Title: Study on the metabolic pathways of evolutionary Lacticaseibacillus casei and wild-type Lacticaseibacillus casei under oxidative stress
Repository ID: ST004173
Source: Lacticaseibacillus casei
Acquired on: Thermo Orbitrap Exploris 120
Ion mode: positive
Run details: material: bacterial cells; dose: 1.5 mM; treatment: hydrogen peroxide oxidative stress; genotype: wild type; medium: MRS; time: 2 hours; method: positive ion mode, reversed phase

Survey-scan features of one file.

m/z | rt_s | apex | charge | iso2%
735.4235 | 233 | 2.4e6 | - | -
555.3536 | 234 | 5.3e6 | 2 | -
828.9779 | 234 | 4.4e6 | 2 | -
558.6632 | 234 | 3.5e6 | - | -
727.0980 | 234 | 2.2e6 | 3 | -
588.8512 | 234 | 2.1e6 | - | -
471.2795 | 234 | 5.6e6 | 3 | -
725.9209 | 234 | 4.7e6 | 2 | -
83.0604 | 234 | 4.3e6 | - | -
499.2927 | 234 | 3.9e6 | - | -
507.8061 | 234 | 3.0e6 | - | -
611.8709 | 234 | 2.9e6 | 2 | -
810.1448 | 234 | 2.6e6 | - | -
557.0115 | 234 | 1.1e7 | 3 | -
840.0001 | 234 | 9.4e6 | 2 | -
603.3585 | 234 | 8.2e6 | 2 | -
485.9553 | 234 | 8.0e6 | 3 | -
566.0113 | 234 | 7.2e6 | 3 | -
620.3863 | 234 | 4.7e6 | 2 | -
474.3091 | 234 | 3.8e6 | 2 | -
795.4714 | 234 | 3.7e6 | 3 | -
850.9907 | 234 | 3.5e6 | 2 | -
560.8414 | 234 | 2.5e6 | - | -
764.7763 | 234 | 2.1e6 | 3 | -
476.9548 | 234 | 1.9e6 | - | -
870.5266 | 234 | 1.3e7 | 2 | -
571.6868 | 234 | 1.3e7 | 3 | -
575.0113 | 234 | 1.0e7 | 3 | -
625.3705 | 234 | 8.4e6 | 2 | -
853.5004 | 234 | 8.1e6 | 2 | -
577.3666 | 234 | 5.4e6 | 2 | -
568.8537 | 234 | 4.1e6 | - | -
457.2836 | 234 | 3.7e6 | 2 | -
491.6308 | 234 | 3.4e6 | 3 | -
573.3386 | 234 | 3.1e6 | 3 | -
558.9978 | 234 | 2.4e6 | - | -
825.1560 | 234 | 2.4e6 | 3 | -
810.8159 | 234 | 2.4e6 | - | -
758.9560 | 235 | 1.1e7 | 2 | -
500.6308 | 235 | 1.1e7 | 3 | -
